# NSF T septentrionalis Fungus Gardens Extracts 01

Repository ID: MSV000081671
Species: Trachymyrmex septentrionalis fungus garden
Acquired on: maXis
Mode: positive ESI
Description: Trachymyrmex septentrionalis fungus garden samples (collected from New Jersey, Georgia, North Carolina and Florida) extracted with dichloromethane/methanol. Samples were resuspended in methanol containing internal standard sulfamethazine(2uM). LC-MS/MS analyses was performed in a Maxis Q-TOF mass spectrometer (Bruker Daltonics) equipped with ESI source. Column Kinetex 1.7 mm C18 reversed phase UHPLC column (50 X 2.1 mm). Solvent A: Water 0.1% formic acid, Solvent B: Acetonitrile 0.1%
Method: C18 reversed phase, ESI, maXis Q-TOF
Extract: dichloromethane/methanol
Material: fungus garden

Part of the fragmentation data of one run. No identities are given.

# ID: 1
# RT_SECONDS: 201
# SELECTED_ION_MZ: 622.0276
Product m/z|RA
622.026|100.0
590.167|11.4
552.063|12.7
476.002|14.5
441.136|17.6
440.412|12.5
422.970|11.7
418.018|11.7
401.979|11.3
389.108|10.7
379.106|13.2
362.163|11.4
359.092|11.4
353.954|13.4
346.085|10.4
341.066|13.4
276.935|14.9
268.005|14.3
END

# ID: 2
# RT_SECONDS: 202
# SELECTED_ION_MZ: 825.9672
Product m/z|RA
825.974|100.0
824.030|20.0
823.027|20.2
821.994|18.0
737.091|13.1
671.196|15.8
628.585|12.3
614.115|14.2
583.920|14.1
557.036|13.0
548.202|12.0
526.356|12.3
506.049|13.0
503.090|12.8
469.967|14.4
465.995|13.0
389.050|18.4
322.226|12.7
END

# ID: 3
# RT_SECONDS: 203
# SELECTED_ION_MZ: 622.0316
Product m/z|RA
622.027|100.0
558.026|23.5
522.179|9.3
488.137|10.9
478.005|12.8
467.136|11.2
432.673|13.1
427.131|11.0
416.481|12.6
377.146|11.2
362.128|12.6
347.298|11.4
338.985|10.6
337.099|10.9
327.133|10.3
279.170|10.9
211.020|9.7
207.101|14.0
END

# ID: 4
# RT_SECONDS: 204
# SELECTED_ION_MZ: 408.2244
Product m/z|RA
351.200|9.1
350.084|6.8
307.157|6.8
296.957|8.1
288.998|8.2
284.040|6.8
277.182|20.0
276.183|100.0
275.062|10.2
274.156|7.1
273.083|11.3
259.070|8.5
244.160|8.7
222.089|7.7
218.059|8.2
211.102|7.5
204.009|10.0
176.041|12.5
END

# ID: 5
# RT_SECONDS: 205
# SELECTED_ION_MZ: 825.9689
Product m/z|RA
825.966|100.0
794.169|11.8
688.045|12.8
634.010|17.0
577.656|11.4
559.877|11.8
559.105|20.3
540.996|13.4
519.626|12.1
513.311|12.8
498.125|12.9
493.089|18.6
489.063|13.2
453.115|16.6
407.106|11.7
403.202|12.8
369.126|13.9
367.165|12.5
END

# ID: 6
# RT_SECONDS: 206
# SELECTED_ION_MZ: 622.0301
Product m/z|RA
622.024|100.0
564.097|15.5
559.025|13.7
523.111|14.4
477.896|16.8
452.146|13.2
438.106|21.7
416.065|16.8
407.990|13.2
371.025|13.7
356.971|15.1
355.186|15.6
339.067|14.3
334.137|14.4
285.137|19.2
277.094|16.7
267.113|13.4
221.029|15.8
END

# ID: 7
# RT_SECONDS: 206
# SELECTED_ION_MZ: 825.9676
Product m/z|RA
825.960|100.0
822.008|12.2
735.402|10.8
721.186|10.9
700.926|11.4
693.951|15.5
678.135|13.7
603.302|11.5
543.021|13.5
528.028|12.2
518.131|10.9
503.671|13.0
498.079|11.9
481.039|12.0
439.233|11.6
391.072|10.8
377.131|11.8
356.116|17.0
END

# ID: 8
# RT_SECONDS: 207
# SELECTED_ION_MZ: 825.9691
Product m/z|RA
825.971|100.0
822.004|27.0
710.108|15.0
653.984|14.8
651.860|14.7
609.520|15.9
604.044|16.6
555.242|15.0
549.279|20.7
542.991|19.1
495.055|15.4
490.822|13.8
486.121|20.1
475.846|12.7
437.143|14.8
325.050|18.0
249.080|13.8
207.094|30.0
END

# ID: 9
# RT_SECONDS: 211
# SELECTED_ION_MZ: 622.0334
Product m/z|RA
622.034|100.0
585.259|10.0
540.126|10.3
540.005|16.7
514.207|14.0
493.124|13.3
475.988|15.3
469.162|10.9
455.992|10.5
429.971|12.2
378.071|14.3
337.097|18.1
332.134|10.0
282.122|12.2
263.938|10.3
235.100|13.4
225.160|16.8
213.057|12.2
END

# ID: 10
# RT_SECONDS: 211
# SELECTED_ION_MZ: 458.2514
Product m/z|RA
393.148|7.4
389.241|8.6
382.114|11.8
356.188|6.9
326.118|7.1
311.049|7.0
290.037|9.7
278.060|8.0
250.161|8.1
247.083|7.8
243.020|8.1
232.919|8.4
231.145|9.1
220.085|7.0
201.123|7.4
184.075|100.0
183.058|8.2
160.084|13.4
END

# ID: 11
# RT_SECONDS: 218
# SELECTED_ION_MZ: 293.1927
Product m/z|RA
275.174|11.9
275.134|13.3
274.080|8.9
257.115|13.2
248.120|23.9
239.107|33.9
235.057|8.8
230.105|100.0
228.121|7.4
221.100|8.5
216.124|8.7
213.098|7.7
212.097|59.0
204.184|8.7
194.083|28.3
192.138|8.6
184.119|11.4
175.117|8.8
END

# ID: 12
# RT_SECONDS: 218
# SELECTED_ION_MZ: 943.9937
Product m/z|RA
943.999|100.0
901.999|17.1
833.044|19.6
804.370|17.3
800.074|18.3
793.171|20.5
784.195|23.4
758.494|19.2
735.247|20.7
717.474|15.8
717.121|23.9
709.616|21.8
705.692|16.4
674.629|18.8
632.944|22.6
625.228|19.2
443.018|18.1
411.184|16.4
END

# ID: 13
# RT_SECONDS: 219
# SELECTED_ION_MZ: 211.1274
Product m/z|RA
181.057|100.0
180.871|60.7
END

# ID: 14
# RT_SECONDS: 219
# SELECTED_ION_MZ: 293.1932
Product m/z|RA
274.121|6.0
257.118|28.5
249.123|8.5
248.118|43.6
245.153|5.4
239.112|9.9
234.103|7.2
232.078|6.6
231.108|17.6
230.106|100.0
219.090|6.1
217.187|5.9
217.155|5.5
213.100|7.9
212.094|41.1
206.122|6.7
194.083|6.2
193.122|7.7
END

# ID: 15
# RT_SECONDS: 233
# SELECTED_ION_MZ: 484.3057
Product m/z|RA
484.302|100.0
469.302|21.3
467.297|18.0
466.301|14.8
452.265|11.4
440.323|11.7
439.318|14.1
438.247|13.0
423.320|14.4
423.211|11.5
422.301|20.0
365.170|13.4
341.058|11.5
322.113|15.5
276.059|12.2
263.157|12.9
232.138|15.2
197.129|15.5
END

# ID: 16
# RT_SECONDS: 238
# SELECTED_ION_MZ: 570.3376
Product m/z|RA
568.288|20.1
567.275|18.9
516.538|19.9
486.923|16.1
479.132|24.0
428.268|14.8
412.216|15.4
407.109|19.7
384.224|16.5
341.076|16.3
328.076|17.9
306.033|16.7
281.065|17.7
251.150|14.6
241.906|15.2
195.059|15.4
188.072|16.5
184.070|100.0
END

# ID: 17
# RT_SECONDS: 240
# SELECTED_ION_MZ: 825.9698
Product m/z|RA
825.970|100.0
822.006|11.4
712.379|10.3
668.960|9.5
640.284|9.1
594.512|9.7
581.136|9.2
578.968|11.8
567.127|9.1
544.116|8.6
537.116|10.5
516.967|9.1
486.119|8.9
467.042|13.3
397.190|9.2
334.199|9.9
327.101|11.1
269.138|9.7
END

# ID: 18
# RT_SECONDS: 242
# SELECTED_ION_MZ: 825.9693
Product m/z|RA
825.974|100.0
823.027|11.3
822.004|15.8
748.278|14.4
653.243|10.5
632.146|14.0
630.171|10.7
606.249|11.9
605.324|10.0
561.215|10.0
543.111|12.7
537.168|10.2
464.679|11.6
454.245|16.9
433.075|10.0
411.136|14.4
382.905|13.7
343.173|11.2
END

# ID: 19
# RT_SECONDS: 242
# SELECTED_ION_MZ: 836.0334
Product m/z|RA
836.027|100.0
809.003|18.2
808.003|85.6
762.371|18.4
762.246|18.1
758.152|14.5
714.700|15.3
641.284|21.4
635.719|15.8
628.585|20.1
510.835|14.7
446.096|17.5
422.946|24.0
375.957|15.1
358.144|14.5
331.218|16.8
322.118|16.2
303.112|18.2
END

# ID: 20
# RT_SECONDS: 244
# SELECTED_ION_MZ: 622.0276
Product m/z|RA
622.026|100.0
557.815|10.3
552.785|10.6
552.357|10.8
539.989|11.1
537.133|12.4
535.281|10.3
512.109|11.0
489.600|12.5
457.002|13.2
356.107|14.4
317.124|11.0
315.086|10.2
306.767|12.2
301.112|11.2
259.048|15.3
218.126|13.2
203.070|14.9
END

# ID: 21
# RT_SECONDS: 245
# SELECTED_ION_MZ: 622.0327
Product m/z|RA
622.040|100.0
585.281|14.9
542.641|18.4
540.014|39.7
513.194|17.9
512.101|16.2
491.037|15.2
457.251|15.4
416.951|13.8
407.100|13.9
404.114|15.8
395.190|14.1
293.183|14.2
285.123|13.4
264.066|13.4
248.070|14.2
202.038|13.8
196.105|14.4
END

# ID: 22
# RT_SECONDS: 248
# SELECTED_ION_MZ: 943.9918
Product m/z|RA
944.001|100.0
870.914|14.8
833.126|17.4
694.219|13.7
682.647|15.6
673.145|16.0
667.200|16.9
621.124|17.9
575.157|16.9
567.149|15.1
521.164|13.6
439.109|16.7
408.030|18.1
385.123|15.1
367.127|14.1
343.050|15.0
290.156|16.7
219.064|14.6
END

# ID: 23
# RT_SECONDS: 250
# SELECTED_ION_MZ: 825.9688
Product m/z|RA
825.964|100.0
822.017|26.1
813.101|15.8
638.147|15.8
614.357|21.7
614.127|15.2
578.126|19.6
573.950|15.8
562.267|13.9
549.090|14.9
547.234|14.9
520.967|22.3
509.701|18.3
434.201|16.8
412.725|22.5
372.139|17.0
369.684|18.7
337.107|14.5
END

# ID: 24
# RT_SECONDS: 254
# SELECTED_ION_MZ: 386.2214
Product m/z|RA
386.217|100.0
361.020|34.1
327.193|40.8
321.148|40.3
315.080|47.4
307.967|33.2
295.203|48.8
293.203|33.7
287.162|54.5
264.201|55.0
263.960|34.6
246.133|40.8
246.098|48.4
243.115|49.3
225.090|67.8
202.106|41.7
191.087|46.0
189.125|33.2
END

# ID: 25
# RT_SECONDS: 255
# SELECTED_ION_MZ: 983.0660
Product m/z|RA
923.022|17.1
922.008|100.0
851.064|12.8
840.201|10.1
817.788|9.2
783.548|9.5
754.733|14.6
747.620|9.1
726.198|10.1
633.430|10.2
619.254|12.9
605.507|13.5
593.611|10.1
491.161|9.0
470.286|11.6
466.651|9.6
384.957|10.1
278.063|9.2
END

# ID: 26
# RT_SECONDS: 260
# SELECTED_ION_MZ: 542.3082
Product m/z|RA
519.073|72.8
457.199|86.9
424.977|100.0
420.267|71.9
403.029|89.4
386.968|84.2
384.143|97.3
371.080|66.6
357.146|76.3
351.190|69.3
349.232|87.7
330.965|99.1
318.158|71.0
288.847|87.7
287.120|85.9
283.191|85.0
261.130|79.0
219.139|75.4
END

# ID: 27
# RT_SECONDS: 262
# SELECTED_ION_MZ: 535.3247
Product m/z|RA
535.320|25.6
470.135|17.5
468.283|16.4
453.306|20.9
415.036|16.9
374.231|13.9
360.226|16.3
322.926|15.5
301.208|14.5
295.165|17.2
288.056|35.9
287.055|100.0
280.208|14.6
268.209|14.4
234.144|19.3
228.150|14.1
219.175|18.2
216.060|14.1
END

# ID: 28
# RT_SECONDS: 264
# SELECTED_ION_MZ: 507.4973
Product m/z|RA
469.292|100.0
452.294|74.3
434.310|69.8
433.473|71.3
427.281|81.6
396.481|93.3
395.992|66.2
359.249|78.6
358.215|75.0
342.213|78.6
297.154|75.7
288.178|79.4
255.169|66.2
251.175|65.4
218.143|66.9
181.091|91.2
176.110|66.2
175.149|79.4
END

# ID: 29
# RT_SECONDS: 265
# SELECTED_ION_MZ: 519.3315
Product m/z|RA
519.337|100.0
501.337|14.3
485.317|14.9
483.316|23.6
455.306|16.9
453.298|14.1
437.302|28.0
419.299|13.0
389.286|15.1
333.211|13.1
233.156|17.3
231.137|25.1
229.157|14.3
205.155|17.3
187.144|16.1
187.110|17.6
185.130|20.6
177.162|21.1
END

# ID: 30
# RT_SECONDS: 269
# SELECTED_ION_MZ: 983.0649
Product m/z|RA
980.413|13.1
924.015|12.0
923.058|19.2
922.999|27.9
922.017|100.0
773.910|12.3
705.626|15.1
595.076|21.2
563.747|14.7
553.302|14.5
537.200|15.5
484.968|14.2
414.170|12.3
376.166|12.5
337.003|14.5
319.850|11.8
319.183|11.6
283.109|17.3
END

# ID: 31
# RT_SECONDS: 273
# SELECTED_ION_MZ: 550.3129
Product m/z|RA
517.339|16.8
485.255|16.6
437.057|18.1
434.290|16.0
409.198|16.6
405.282|18.1
360.250|16.8
359.112|18.7
357.210|16.4
353.177|25.1
344.020|21.1
315.088|27.9
265.164|17.9
249.239|25.7
223.065|21.3
215.029|18.3
203.068|18.9
184.072|100.0
END

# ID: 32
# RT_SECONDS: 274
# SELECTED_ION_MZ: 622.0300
Product m/z|RA
622.030|100.0
589.193|13.1
587.259|14.0
582.743|12.6
567.933|13.8
540.009|14.0
535.193|14.1
529.322|12.1
479.468|14.1
466.139|12.2
436.990|13.4
316.098|15.9
296.065|14.3
237.035|17.3
205.054|12.5
203.049|17.3
197.127|13.7
194.056|14.6
END

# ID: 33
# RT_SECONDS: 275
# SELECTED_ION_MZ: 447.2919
Product m/z|RA
447.292|100.0
422.096|11.3
413.037|11.3
396.292|12.1
394.164|10.3
377.897|15.4
342.259|15.5
340.873|12.2
322.123|12.6
301.168|10.6
285.145|15.4
277.168|12.1
260.173|11.8
254.168|10.3
249.104|13.9
225.086|17.3
219.075|10.6
203.041|11.3
END

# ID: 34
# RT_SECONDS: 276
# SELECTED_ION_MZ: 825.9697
Product m/z|RA
825.973|100.0
824.255|11.2
822.015|8.6
769.077|8.2
681.511|8.2
678.308|7.2
652.219|7.3
629.269|11.6
608.136|8.2
590.573|8.5
552.812|7.8
526.186|9.4
518.146|7.9
456.049|10.6
454.918|8.6
365.229|8.6
342.169|7.2
304.076|7.2
END

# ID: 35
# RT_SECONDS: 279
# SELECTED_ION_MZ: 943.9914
Product m/z|RA
943.998|100.0
813.639|9.7
805.063|8.7
720.905|8.6
712.981|9.6
698.185|10.1
620.119|10.1
600.715|11.2
585.624|9.2
515.259|8.5
490.777|10.1
489.484|15.3
483.305|10.5
433.477|14.3
424.477|19.9
418.139|8.7
233.065|10.3
207.134|10.3
END

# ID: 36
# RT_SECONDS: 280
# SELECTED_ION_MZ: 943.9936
Product m/z|RA
943.993|100.0
762.657|9.5
753.076|9.2
723.290|10.7
710.998|8.3
672.127|16.2
657.974|8.8
640.020|8.0
541.345|8.1
523.112|12.2
513.334|9.5
485.692|10.9
458.111|8.5
427.195|8.8
327.062|9.2
287.061|13.4
282.199|8.6
213.091|8.9
END

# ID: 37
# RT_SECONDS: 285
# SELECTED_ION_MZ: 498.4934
Product m/z|RA
479.218|99.1
451.496|88.8
442.789|100.0
434.248|75.0
432.477|83.6
430.123|72.4
418.240|76.7
397.437|70.7
367.187|76.7
351.151|99.1
329.167|72.4
304.016|77.6
274.889|73.3
252.923|93.1
246.121|73.3
227.178|69.8
213.132|90.5
187.149|73.3
END

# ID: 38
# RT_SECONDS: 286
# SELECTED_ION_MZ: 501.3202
Product m/z|RA
501.326|100.0
455.321|22.9
450.269|17.4
449.772|20.6
426.158|19.1
405.277|20.2
405.103|18.5
356.870|16.1
339.256|19.5
321.777|20.0
265.015|21.5
263.115|16.3
215.143|29.4
203.149|25.5
201.092|19.1
187.156|17.4
184.075|18.9
173.212|20.0
END

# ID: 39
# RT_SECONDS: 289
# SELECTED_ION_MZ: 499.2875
Product m/z|RA
499.291|100.0
497.235|8.5
483.309|10.5
454.946|8.1
448.282|11.9
413.022|8.5
369.170|11.5
360.129|8.2
323.165|7.5
321.273|7.2
321.210|9.9
317.940|8.4
307.203|7.5
301.183|10.0
294.177|8.6
264.184|9.9
252.972|8.5
199.082|7.2
END

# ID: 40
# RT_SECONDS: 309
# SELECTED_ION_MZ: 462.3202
Product m/z|RA
459.322|72.2
425.266|45.7
369.130|57.0
357.217|65.6
353.246|43.7
320.302|68.9
299.152|43.1
242.110|62.3
231.167|67.6
227.176|55.0
213.159|62.3
208.024|49.0
199.088|49.7
198.070|52.3
191.106|100.0
187.037|62.3
186.918|52.3
185.090|43.7
END

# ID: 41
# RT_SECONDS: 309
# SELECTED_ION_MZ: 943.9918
Product m/z|RA
944.002|100.0
884.165|13.4
851.334|13.3
676.299|10.7
635.248|10.3
604.653|13.4
535.333|10.3
527.993|15.5
507.612|15.4
497.314|11.3
477.216|13.3
439.324|10.2
427.258|12.8
392.084|14.2
359.242|13.3
354.117|10.0
257.187|11.7
181.086|15.1
END

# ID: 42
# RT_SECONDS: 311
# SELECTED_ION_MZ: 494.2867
Product m/z|RA
439.276|11.1
437.285|12.8
359.128|13.3
351.135|11.9
336.262|42.8
335.261|100.0
335.182|13.7
304.267|13.0
301.950|16.2
289.189|10.9
271.132|15.1
261.218|20.4
261.158|11.9
219.205|11.4
219.175|14.3
209.147|11.4
202.090|13.4
201.158|11.0
END

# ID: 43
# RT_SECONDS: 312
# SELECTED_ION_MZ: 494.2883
Product m/z|RA
492.364|24.3
475.262|21.5
436.876|19.8
432.346|26.2
414.768|19.6
355.252|21.2
353.239|23.4
352.836|18.9
335.254|100.0
317.955|23.9
283.170|21.0
279.239|31.7
264.119|21.7
261.232|19.6
259.170|35.1
209.156|20.3
174.128|29.1
104.077|67.8
END

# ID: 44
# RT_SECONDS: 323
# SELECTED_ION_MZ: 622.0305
Product m/z|RA
622.025|100.0
563.221|13.1
527.707|17.4
514.984|12.0
496.924|13.5
480.084|12.4
475.081|13.1
430.028|12.7
425.807|14.0
399.206|11.4
361.286|13.7
291.119|11.7
283.099|11.7
283.011|12.0
253.190|11.5
210.155|13.8
209.155|17.2
207.207|12.9
END

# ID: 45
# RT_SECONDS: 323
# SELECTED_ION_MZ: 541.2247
Product m/z|RA
541.227|34.1
539.293|26.2
482.237|15.8
482.206|19.3
481.209|100.0
473.326|13.5
423.192|20.4
421.188|52.4
420.194|18.0
414.738|20.5
388.744|17.1
334.958|15.2
329.020|14.4
311.059|22.3
264.971|16.8
219.139|15.8
191.113|17.8
189.097|14.4
END

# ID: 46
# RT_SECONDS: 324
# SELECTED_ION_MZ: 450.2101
Product m/z|RA
450.208|41.8
391.205|10.4
390.187|100.0
375.178|9.7
363.191|7.5
337.092|11.1
331.170|15.5
330.163|43.0
325.086|7.7
324.199|7.4
302.217|7.9
299.166|8.5
270.145|35.2
221.118|8.2
211.026|9.3
188.164|14.9
188.142|26.9
175.111|6.7
END

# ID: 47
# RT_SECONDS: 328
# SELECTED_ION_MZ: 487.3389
Product m/z|RA
487.337|100.0
485.409|16.6
444.351|18.4
441.333|18.7
424.340|34.2
352.242|23.2
351.116|17.7
345.857|20.2
335.149|18.7
319.938|18.7
291.032|20.2
277.144|38.4
275.152|20.2
254.091|16.9
243.138|29.0
199.113|18.2
197.055|24.3
189.132|20.0
END

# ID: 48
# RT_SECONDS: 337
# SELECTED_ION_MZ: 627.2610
Product m/z|RA
627.253|100.0
609.266|13.0
568.237|28.7
567.243|74.6
533.048|11.5
512.240|12.6
507.216|55.8
491.130|12.9
447.200|33.2
429.219|12.4
339.128|14.3
300.128|11.1
256.916|11.1
245.156|30.4
231.138|12.8
227.178|11.2
185.132|25.5
172.059|13.5
END

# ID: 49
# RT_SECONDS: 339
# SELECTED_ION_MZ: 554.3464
Product m/z|RA
507.318|6.9
424.219|8.8
420.173|5.9
368.175|7.0
365.037|5.9
346.294|7.9
346.111|7.0
333.170|9.4
328.893|9.5
326.194|6.5
313.198|7.6
289.012|6.7
271.114|8.9
248.002|9.6
239.153|9.1
213.106|6.4
188.056|6.2
184.075|100.0
END

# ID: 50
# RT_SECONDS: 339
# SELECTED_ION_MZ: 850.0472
Product m/z|RA
848.193|4.5
810.593|4.3
810.012|6.0
808.997|14.8
808.001|100.0
675.981|3.8
563.147|4.7
562.132|19.8
561.132|32.4
543.353|3.8
509.037|3.5
502.113|4.4
491.507|3.9
460.104|3.7
459.100|4.3
415.096|12.2
356.080|8.0
355.074|16.0
END

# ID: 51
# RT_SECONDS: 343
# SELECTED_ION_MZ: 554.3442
Product m/z|RA
456.684|16.5
454.507|23.8
453.941|16.9
433.957|26.9
425.224|23.0
424.207|92.9
420.806|15.7
409.173|41.5
406.202|22.0
351.195|15.7
330.937|15.3
285.154|16.1
276.195|14.7
269.129|18.9
259.108|17.3
249.122|19.8
186.090|17.5
184.074|100.0
END

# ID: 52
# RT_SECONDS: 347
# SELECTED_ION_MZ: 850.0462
Product m/z|RA
848.195|3.4
847.186|3.6
809.003|20.5
808.224|3.3
807.999|100.0
675.970|4.4
562.141|5.6
561.139|10.7
559.181|2.5
543.199|2.4
527.292|3.6
502.115|3.1
437.191|4.9
415.103|3.8
399.103|3.6
355.078|19.2
339.089|3.1
216.098|2.4
END

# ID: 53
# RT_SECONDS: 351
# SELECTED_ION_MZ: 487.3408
Product m/z|RA
487.345|100.0
485.336|15.9
485.293|18.5
441.329|15.9
424.336|16.3
423.295|15.9
343.276|15.3
313.120|23.1
283.213|15.3
270.158|22.9
251.209|14.8
251.166|22.9
247.090|17.0
220.136|17.4
206.131|17.2
205.161|15.9
203.145|27.7
199.150|27.5
END

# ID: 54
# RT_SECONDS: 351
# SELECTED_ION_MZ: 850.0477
Product m/z|RA
810.015|2.1
809.002|19.3
808.000|100.0
705.583|2.0
693.988|2.9
675.983|2.8
650.192|2.0
608.317|2.2
563.965|2.7
559.074|2.0
438.190|3.6
437.194|12.4
354.131|2.1
344.017|2.5
341.019|2.8
271.108|2.0
244.114|2.3
177.096|2.4
END

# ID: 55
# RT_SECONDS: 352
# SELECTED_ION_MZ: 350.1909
Product m/z|RA
350.191|100.0
347.231|11.9
331.218|15.5
316.103|16.6
307.111|8.8
302.716|7.4
287.196|7.6
272.141|16.9
247.130|14.9
246.129|37.5
243.102|7.3
242.784|11.4
232.118|12.6
230.099|15.0
219.105|8.2
216.765|12.2
193.097|12.8
192.103|11.3
END

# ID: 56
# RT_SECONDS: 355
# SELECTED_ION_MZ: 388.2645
Product m/z|RA
351.175|3.2
344.210|15.5
343.203|46.5
329.194|3.8
326.038|3.7
298.025|3.9
266.162|24.6
265.158|100.0
256.932|3.2
255.087|3.3
243.075|3.1
206.118|4.2
205.099|8.7
201.093|3.3
199.112|3.1
184.077|3.5
183.083|3.7
181.105|3.5
END

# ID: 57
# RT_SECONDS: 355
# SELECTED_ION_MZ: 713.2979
Product m/z|RA
713.304|100.0
654.274|61.4
653.273|70.5
650.199|13.9
593.250|34.7
587.107|13.7
511.579|13.9
501.114|12.8
473.221|30.9
383.179|14.8
354.188|14.0
342.199|16.3
320.127|13.4
298.180|13.6
289.135|21.7
195.098|13.1
191.107|20.8
183.113|14.6
END

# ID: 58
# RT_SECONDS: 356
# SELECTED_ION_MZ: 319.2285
Product m/z|RA
289.047|8.7
280.874|11.6
274.232|25.1
273.221|100.0
264.268|17.3
256.212|7.6
255.209|47.2
253.191|10.3
248.169|4.5
247.085|13.4
225.128|13.2
217.153|10.5
213.165|31.6
198.132|14.0
189.163|9.1
185.132|13.4
174.138|10.7
END

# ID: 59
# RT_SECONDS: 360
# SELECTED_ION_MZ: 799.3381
Product m/z|RA
799.343|100.0
740.344|23.0
740.315|21.3
739.309|77.5
679.304|17.1
623.060|12.4
620.269|16.7
562.104|9.7
544.790|10.8
528.483|10.5
509.236|11.7
451.230|10.0
425.175|9.9
381.140|13.4
379.084|9.8
314.208|10.9
297.189|17.2
184.076|10.1
END

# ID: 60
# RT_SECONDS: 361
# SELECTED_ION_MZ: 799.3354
Product m/z|RA
799.327|100.0
740.317|44.5
739.309|80.1
680.278|11.0
679.292|34.8
562.255|12.4
499.222|15.4
487.186|12.7
451.112|12.5
443.150|10.9
439.191|10.8
357.208|15.7
338.104|17.0
337.108|10.8
306.173|12.7
297.205|12.5
217.154|12.0
184.074|17.4
END

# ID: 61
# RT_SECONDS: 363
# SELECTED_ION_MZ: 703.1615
Product m/z|RA
671.282|5.3
409.055|25.8
408.092|5.0
408.056|25.2
407.055|100.0
392.056|9.7
391.054|9.1
390.050|16.9
389.047|48.7
370.197|4.6
327.212|4.7
326.207|8.6
289.019|5.0
266.188|29.1
243.177|5.2
239.184|4.9
204.890|5.0
183.113|4.4
END

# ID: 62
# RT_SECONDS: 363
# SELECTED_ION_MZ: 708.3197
Product m/z|RA
708.321|100.0
650.302|5.0
649.308|25.0
648.297|56.7
589.276|5.1
588.279|24.5
528.253|10.3
468.224|6.6
410.064|4.8
409.052|25.0
391.050|6.0
385.241|4.7
381.261|4.5
337.102|18.9
267.206|3.9
267.184|7.0
266.190|12.7
183.114|6.9
END

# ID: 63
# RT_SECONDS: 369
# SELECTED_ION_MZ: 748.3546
Product m/z|RA
748.355|29.1
716.439|7.8
689.330|30.7
688.324|100.0
642.263|8.9
629.343|8.9
628.312|24.7
568.300|8.9
550.679|8.9
549.659|8.3
509.266|13.6
508.258|8.6
491.658|10.1
453.302|8.9
438.307|9.1
353.066|8.3
317.152|7.8
176.106|9.2
END

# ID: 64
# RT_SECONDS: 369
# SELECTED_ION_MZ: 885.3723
Product m/z|RA
885.374|100.0
826.350|28.5
825.355|33.5
773.622|13.0
765.330|21.5
735.811|10.0
641.362|10.7
638.227|9.3
596.561|13.3
513.203|9.0
505.292|9.9
477.295|10.7
410.208|11.8
395.153|9.8
393.241|11.5
379.940|10.8
297.144|12.0
183.115|9.7
END

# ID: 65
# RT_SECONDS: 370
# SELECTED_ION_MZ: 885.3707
Product m/z|RA
885.376|100.0
827.546|7.3
827.358|8.1
826.358|14.0
825.356|24.9
766.326|16.0
765.321|7.4
763.499|6.3
745.207|6.4
637.017|6.3
585.263|7.6
582.842|6.1
415.195|6.1
381.254|6.1
353.154|5.7
290.025|7.6
224.052|6.7
205.132|8.3
END

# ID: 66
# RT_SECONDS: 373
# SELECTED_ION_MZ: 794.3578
Product m/z|RA
794.355|100.0
739.310|3.6
736.343|3.9
735.339|22.6
734.334|60.4
688.642|3.6
675.304|7.8
674.312|13.5
614.293|5.0
543.071|4.5
438.226|3.8
352.222|4.9
334.138|3.6
307.171|3.9
292.202|5.8
184.099|3.6
184.074|3.6
170.977|4.9
END

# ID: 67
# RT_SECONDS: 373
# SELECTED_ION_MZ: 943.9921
Product m/z|RA
943.994|100.0
924.491|17.7
882.910|16.5
826.348|20.1
806.131|19.9
665.175|15.9
647.265|19.7
643.035|18.0
614.153|18.0
542.320|17.7
506.739|21.1
503.250|20.3
498.058|15.9
402.093|16.7
341.249|14.8
311.174|15.0
243.073|17.5
184.070|15.4
END

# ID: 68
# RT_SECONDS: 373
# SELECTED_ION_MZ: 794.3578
Product m/z|RA
794.355|100.0
737.338|2.4
736.343|8.8
735.334|8.2
734.332|34.5
675.318|5.2
674.315|9.5
554.282|2.8
517.246|2.3
411.158|2.4
403.161|2.6
359.240|2.3
352.228|6.3
333.176|3.4
292.204|3.0
273.184|2.6
251.153|2.4
184.073|6.0
END

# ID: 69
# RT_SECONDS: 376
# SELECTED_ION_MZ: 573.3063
Product m/z|RA
554.978|7.4
527.295|8.8
511.231|13.3
464.190|9.7
453.252|10.4
435.297|8.6
423.250|7.0
392.159|14.1
390.667|9.8
353.168|9.4
338.136|8.0
337.207|14.9
314.275|11.2
313.276|100.0
274.047|11.6
267.201|21.9
237.164|8.5
229.200|9.2
END

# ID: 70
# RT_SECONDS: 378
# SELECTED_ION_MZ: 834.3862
Product m/z|RA
834.398|94.3
808.005|25.4
774.371|100.0
714.342|28.9
705.035|13.9
675.793|12.3
662.199|18.4
626.230|12.8
533.196|21.8
522.264|13.9
473.196|18.6
467.187|15.5
364.223|14.4
348.013|13.2
325.208|12.5
313.190|13.3
294.208|14.6
267.155|12.6
END

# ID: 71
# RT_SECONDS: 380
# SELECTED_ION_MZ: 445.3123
Product m/z|RA
445.312|100.0
419.172|2.6
391.316|2.5
386.331|2.5
369.246|3.6
369.149|2.7
364.201|3.8
363.190|20.1
363.153|3.1
362.191|32.7
301.137|2.6
289.132|2.5
287.186|4.2
277.112|3.2
239.095|2.8
191.175|2.7
179.072|3.1
178.128|2.7
END

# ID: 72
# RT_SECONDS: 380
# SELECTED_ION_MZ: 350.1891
Product m/z|RA
350.192|100.0
344.689|8.1
337.214|12.3
334.144|9.3
333.248|14.6
325.091|10.2
295.203|9.1
271.198|8.6
269.193|7.2
261.027|9.5
247.100|6.9
246.120|15.2
245.116|6.6
241.128|12.8
231.169|3.4
231.101|15.1
195.115|11.8
183.120|7.4
END

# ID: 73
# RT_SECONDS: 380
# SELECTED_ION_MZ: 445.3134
Product m/z|RA
445.312|100.0
408.190|1.5
369.142|2.1
363.194|7.6
362.190|16.1
355.175|1.6
354.198|1.6
351.043|1.4
343.056|1.5
331.983|1.9
307.257|2.0
294.017|2.2
265.122|2.0
261.166|1.9
234.112|2.1
220.026|1.5
207.167|2.3
206.083|1.9
END

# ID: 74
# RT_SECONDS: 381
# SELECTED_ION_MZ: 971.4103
Product m/z|RA
971.411|100.0
913.344|6.6
912.389|7.9
911.383|21.5
882.016|6.8
855.364|6.5
852.369|10.6
789.904|7.5
673.267|7.9
623.634|6.2
621.045|6.9
542.337|7.9
541.327|7.5
537.476|6.6
506.080|6.5
469.325|6.2
313.270|9.8
243.116|8.9
END
